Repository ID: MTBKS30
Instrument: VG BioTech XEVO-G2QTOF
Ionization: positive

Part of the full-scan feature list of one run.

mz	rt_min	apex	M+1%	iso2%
182.193	11.22	1.3e2	-	-
142.098	11.23	3.7e2	-	-
501.100	11.23	2.3e2	-	-
143.128	11.23	2.0e2	-	-
399.195	11.23	1.8e2	-	-
295.230	11.24	2.4e2	-	-
112.018	11.24	2.0e2	-	-
517.352	11.24	2.0e2	-	-
270.278	11.24	1.9e2	-	-
234.959	11.24	1.5e2	-	-
130.159	11.25	3.7e2	-	-
525.232	11.25	3.4e2	-	-
198.150	11.25	2.6e2	-	-
413.171	11.25	1.8e2	-	-
204.140	11.25	1.4e2	-	-
105.952	11.25	1.3e2	-	-
112.087	11.26	3.1e2	-	-
184.984	11.26	2.1e2	-	-
526.220	11.26	1.4e2	-	-
200.169	11.27	2.9e2	-	-
207.157	11.27	2.7e2	-	-
136.019	11.27	2.0e2	-	-
337.214	11.27	1.4e2	-	-
251.177	11.27	1.4e2	-	-
267.271	11.27	1.4e2	-	-
567.154	11.29	1.9e2	-	-
70.065	11.29	1.6e2	-	-
236.143	11.30	2.8e2	-	-
100.076	11.30	2.8e2	-	-
279.223	11.30	1.5e2	-	-
277.104	11.31	1.6e2	-	-
334.052	11.31	1.4e2	-	-
349.181	11.32	3.9e2	-	-
351.189	11.32	3.2e2	-	-
525.212	11.32	2.6e2	-	-
158.154	11.32	1.6e2	-	-
429.243	11.32	1.3e2	-	-
526.229	11.36	1.8e2	-	-
149.020	11.36	1.6e2	-	-
129.108	11.36	1.6e2	-	-
363.159	11.36	1.4e2	-	-
383.189	11.36	1.2e2	-	-
565.148	11.37	2.1e2	-	-
170.096	11.37	2.0e2	-	-
184.134	11.37	1.7e2	-	-
383.177	11.37	1.6e2	-	-
631.102	11.37	1.5e2	-	-
511.269	11.37	1.4e2	-	-
275.125	11.37	1.4e2	-	-
268.083	11.37	1.3e2	-	-
321.139	11.38	1.3e2	-	-
114.094	11.38	1.2e2	-	-
381.160	11.39	1.8e2	-	-
233.081	11.41	2.0e2	-	-
198.146	11.41	1.6e2	-	-
429.247	11.41	1.4e2	-	-
367.188	11.42	2.9e2	-	-
129.063	11.42	1.4e2	-	-
459.311	11.42	1.2e2	-	-
351.197	11.43	2.0e2	-	-
234.965	11.43	1.6e2	-	-
415.199	11.43	1.5e2	-	-
525.217	11.45	3.6e2	-	-
231.095	11.45	2.2e2	-	-
365.171	11.45	1.8e2	-	-
523.858	11.48	3.6e2	-	-
354.411	11.48	3.3e2	-	-
1029.675	11.48	3.2e2	-	-
347.183	11.48	2.3e2	-	-
565.155	11.48	1.8e2	-	-
231.104	11.48	1.3e2	-	-
200.129	11.48	1.2e2	-	-
279.158	11.49	3.7e2	-	-
534.827	11.49	2.9e2	-	-
136.021	11.49	2.1e2	-	-
832.616	11.49	1.7e2	-	-
490.810	11.49	1.2e2	-	-
501.839	11.51	4.0e2	-	-
468.283	11.51	3.6e2	-	-
479.821	11.51	2.4e2	-	-
556.329	11.51	2.4e2	81	-
523.847	11.51	2.2e2	-	-
191.963	11.51	1.6e2	-	-
236.966	11.51	1.4e2	-	-
399.194	11.51	1.4e2	-	-
409.269	11.53	4.0e2	-	-
855.560	11.53	2.7e2	-	-
1030.701	11.53	1.5e2	-	-
512.801	11.54	3.9e2	-	-
898.620	11.54	2.7e2	-	-
941.649	11.54	2.6e2	-	-
679.463	11.54	2.1e2	-	-
158.125	11.54	1.5e2	-	-
832.656	11.54	1.3e2	-	-
200.162	11.56	2.5e2	-	-
634.419	11.56	2.4e2	-	-
898.586	11.56	2.2e2	-	-
503.341	11.56	2.1e2	-	-
656.512	11.56	1.8e2	-	-
788.611	11.56	1.7e2	-	-
321.130	11.56	1.3e2	-	-
700.558	11.57	3.6e2	-	-
764.529	11.57	2.0e2	-	-
234.959	11.57	1.8e2	-	-
719.373	11.57	1.7e2	-	-
569.479	11.57	1.6e2	-	-
543.356	11.57	1.4e2	-	-
458.328	11.61	2.1e2	-	-
170.097	11.61	1.8e2	-	-
479.811	11.61	1.3e2	-	-
349.170	11.62	3.4e2	-	-
524.452	11.62	2.8e2	-	-
354.408	11.62	2.7e2	-	-
207.159	11.62	2.3e2	-	-
942.629	11.62	1.6e2	-	-
765.494	11.63	3.3e2	-	-
469.278	11.63	1.6e2	-	-
524.461	11.63	1.5e2	-	-
158.120	11.64	3.2e2	-	-
236.962	11.64	2.7e2	-	-
526.222	11.64	1.8e2	-	-
679.477	11.64	1.3e2	-	-
490.298	11.65	3.9e2	93	-
202.180	11.65	3.6e2	-	-
809.524	11.65	2.7e2	-	-
381.168	11.65	2.3e2	-	-
191.959	11.65	1.9e2	-	-
767.530	11.65	1.6e2	-	-
337.208	11.65	1.5e2	-	-
545.367	11.66	2.4e2	-	-
512.811	11.66	2.4e2	-	-
231.100	11.66	1.6e2	-	-
899.591	11.66	1.2e2	-	-
235.182	11.67	2.8e2	-	-
565.157	11.67	2.0e2	-	-
149.024	11.67	1.7e2	-	-
413.178	11.67	1.5e2	-	-
143.122	11.67	1.5e2	-	-
941.621	11.68	2.7e2	-	-
721.501	11.68	2.1e2	-	-
898.599	11.68	1.7e2	-	-
507.212	11.68	1.5e2	-	-
678.458	11.68	1.4e2	-	-
397.169	11.68	1.4e2	-	-
233.076	11.68	3.1e2	-	-
100.076	11.68	2.7e2	-	-
337.213	11.68	2.2e2	-	-
170.093	11.68	2.1e2	-	-
321.135	11.68	2.0e2	-	-
415.191	11.68	1.7e2	-	-
319.113	11.68	1.4e2	-	-
854.590	11.68	1.3e2	-	-
399.176	11.69	2.5e2	-	-
545.395	11.69	2.1e2	-	-
254.151	11.70	3.7e2	-	-
501.366	11.70	2.3e2	-	-
235.179	11.70	2.1e2	-	-
458.284	11.70	2.1e2	-	-
363.151	11.70	2.0e2	-	-
111.022	11.71	3.6e2	-	-
545.382	11.71	1.8e2	-	-
281.296	11.71	1.7e2	-	-
568.476	11.71	1.4e2	-	-
722.517	11.71	1.2e2	-	-
365.165	11.72	3.6e2	-	-
129.111	11.72	1.6e2	-	-
367.197	11.75	2.8e2	-	-
102.073	11.75	1.7e2	-	-
279.095	11.75	1.4e2	-	-
336.198	11.75	1.2e2	-	-
225.162	11.76	2.2e2	-	-
192.964	11.76	1.4e2	-	-
246.114	11.77	1.7e2	-	-
347.175	11.77	1.6e2	-	-
638.431	11.77	1.6e2	-	-
526.230	11.77	1.5e2	-	-
422.307	11.77	1.4e2	-	-
222.850	11.77	1.3e2	-	-
241.164	11.78	1.6e2	-	-
290.145	11.79	1.7e2	-	-
102.091	11.79	1.4e2	-	-
114.091	11.79	1.3e2	-	-
284.332	11.79	1.2e2	-	-
187.129	11.80	2.5e2	-	-
129.064	11.80	1.6e2	-	-
354.409	11.81	3.2e2	-	-
638.417	11.81	2.4e2	-	-
707.383	11.82	1.6e2	-	-
369.211	11.82	1.6e2	-	-
490.296	11.82	1.2e2	-	-
814.505	11.83	3.7e2	-	-
236.961	11.83	3.6e2	-	-
111.019	11.83	2.8e2	-	-
233.078	11.83	2.8e2	-	-
275.122	11.83	1.9e2	-	-
399.194	11.83	1.6e2	-	-
321.129	11.83	1.6e2	-	-
383.181	11.83	1.3e2	-	-
347.182	11.84	2.2e2	-	-
143.130	11.84	1.9e2	-	-
